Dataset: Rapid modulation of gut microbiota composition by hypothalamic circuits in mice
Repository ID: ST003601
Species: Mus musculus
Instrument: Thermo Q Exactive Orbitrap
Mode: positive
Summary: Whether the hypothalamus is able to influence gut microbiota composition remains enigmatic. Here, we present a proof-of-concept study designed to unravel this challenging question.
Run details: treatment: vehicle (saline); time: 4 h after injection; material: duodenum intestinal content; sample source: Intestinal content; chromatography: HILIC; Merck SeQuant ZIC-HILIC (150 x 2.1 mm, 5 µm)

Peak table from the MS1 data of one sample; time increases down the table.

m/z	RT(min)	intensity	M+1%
60.0447	28.94	8.0e5	-
137.0458	28.94	7.8e5	-
130.1590	28.94	7.4e5	-
104.0706	28.94	7.1e5	-
108.0682	28.94	6.6e5	-
115.0695	28.94	5.9e5	-
88.0757	28.94	5.4e5	-
74.0601	28.94	3.6e5	-
130.0499	28.94	2.5e5	-
225.9594	28.94	1.4e5	-
198.9067	28.94	7.9e4	-
759.5706	28.94	4.3e4	-
284.2945	28.94	3.8e4	-
782.5672	28.94	3.5e4	-
159.1127	28.94	3.5e4	-
74.0965	28.99	9.0e5	-
83.0630	28.99	8.9e5	-
62.0603	28.99	2.8e5	-
108.0575	28.99	1.3e5	-
114.0628	28.99	9.2e4	-
196.9097	28.99	8.8e4	-
83.0809	29.05	3.3e5	-
84.0443	29.05	1.3e5	-
227.9562	29.05	7.9e4	-
113.0345	29.05	5.9e4	-
158.0924	29.05	3.8e4	-
167.0564	29.05	3.5e4	-
83.0719	29.21	5.1e4	-
263.2367	29.21	3.7e4	-
83.0739	29.21	3.7e4	-
84.0574	29.26	9.9e5	-
60.0447	29.26	7.9e5	-
61.0399	29.26	6.8e5	-
76.0394	29.26	4.2e5	-
104.1070	29.26	2.9e5	8
62.0603	29.26	2.6e5	-
101.0710	29.26	1.0e5	-
103.0947	29.26	7.7e4	-
256.2632	29.26	6.4e4	-
280.2632	29.26	6.2e4	-
409.3136	29.26	5.1e4	-
72.0445	29.26	5.1e4	-
220.9774	29.26	4.6e4	-
72.0809	29.31	8.0e5	-
114.0705	29.31	7.6e4	-
127.0502	29.31	6.8e4	-
331.2837	29.31	4.9e4	-
304.2631	29.31	4.4e4	-
83.0813	29.37	2.5e5	-
67.0418	29.53	3.4e5	-
64.0160	29.58	1.0e6	-
83.0806	29.64	2.4e5	-
81.0257	29.80	4.7e4	-
81.0648	29.80	4.3e4	-
64.0160	29.85	9.3e5	-
108.0682	29.85	6.6e5	-
137.0458	29.85	5.6e5	-
96.0637	29.85	4.0e5	-
96.0574	29.85	6.5e4	-
114.0628	29.85	6.3e4	-
114.0621	29.85	6.3e4	-
114.0704	29.91	6.8e4	-
61.0399	30.07	2.8e5	-
82.0526	30.23	7.0e4	-
84.0443	30.28	9.3e4	-
116.0706	30.34	1.7e6	-
94.0526	30.34	4.4e5	-
130.1590	30.39	7.3e5	-
88.0757	30.39	5.3e5	-
137.0458	30.39	5.2e5	-
96.0637	30.39	4.3e5	-
115.0696	30.39	4.0e5	-
84.0574	30.44	5.0e5	-
82.0527	30.44	8.6e4	-
64.0160	30.50	1.0e6	-
74.0965	30.50	8.4e5	-
61.0399	30.50	3.2e5	-
114.0701	30.50	5.9e4	-
146.9803	30.61	1.0e6	-
94.0525	30.61	4.3e5	-
116.0706	30.66	1.7e6	-
130.1590	30.66	8.2e5	-
104.0706	30.66	5.5e5	-
123.0552	30.66	4.6e5	-
60.0811	30.66	3.1e5	-
62.0603	30.66	2.1e5	-
83.0801	30.66	1.8e5	-
74.0965	30.82	7.7e5	-
137.0458	30.82	5.5e5	-
96.0637	30.82	4.1e5	-
83.0805	30.82	1.8e5	-
84.0807	31.04	1.5e6	-
105.0423	31.04	1.0e6	-
72.0809	31.04	8.7e5	-
104.0706	31.04	5.4e5	-
94.0526	31.04	4.6e5	-
79.9898	31.04	4.1e5	-
60.0811	31.04	3.3e5	-
74.0601	31.04	2.8e5	-
96.0574	31.04	5.8e4	-
115.0695	31.09	4.2e5	-
83.0812	31.09	1.5e5	-
137.0458	31.20	5.4e5	-
98.0600	31.20	2.8e5	-
114.0704	31.20	6.5e4	-
96.0637	31.31	4.0e5	-
115.0695	31.36	2.9e5	-
74.0965	31.53	9.0e5	-
82.0481	31.53	7.1e5	-
81.0482	31.53	5.4e4	-
123.0553	31.58	4.6e5	-
83.0402	31.58	1.6e5	-
84.0443	31.69	1.1e5	-
114.0620	31.69	6.0e4	-
137.0458	31.85	5.4e5	-
146.9803	31.90	1.4e6	-
130.1590	31.90	1.1e6	-
62.0603	31.90	1.8e5	-
83.0811	31.90	1.7e5	-
108.0575	31.90	8.9e4	-
98.0600	31.96	2.9e5	-
64.0160	32.01	9.0e5	-
104.0706	32.01	5.2e5	-
84.0574	32.01	4.6e5	-
94.0526	32.01	4.5e5	-
96.0637	32.01	4.1e5	-
79.9898	32.01	3.8e5	-
66.0340	32.01	1.7e5	-
114.0622	32.01	5.7e4	-
122.0712	32.01	3.9e4	-
74.0965	32.06	8.6e5	-
84.0443	32.06	1.1e5	-
82.0527	32.06	8.7e4	-
76.0394	32.17	3.4e5	-
123.0553	32.28	4.3e5	-
83.0577	32.28	4.1e5	-
60.0811	32.33	3.1e5	-
83.0803	32.33	1.7e5	-
84.0442	32.33	9.1e4	-
76.0394	32.39	3.5e5	-
62.0603	32.39	1.7e5	-
83.0404	32.44	1.5e5	-
82.0527	32.55	7.5e4	-
146.9803	32.71	1.7e6	-
105.0424	32.71	1.2e6	-
74.0965	32.71	9.9e5	-
84.0443	32.71	9.3e4	-
66.0340	32.76	1.7e5	-
83.0397	32.82	1.6e5	-
83.0806	32.87	2.0e5	-
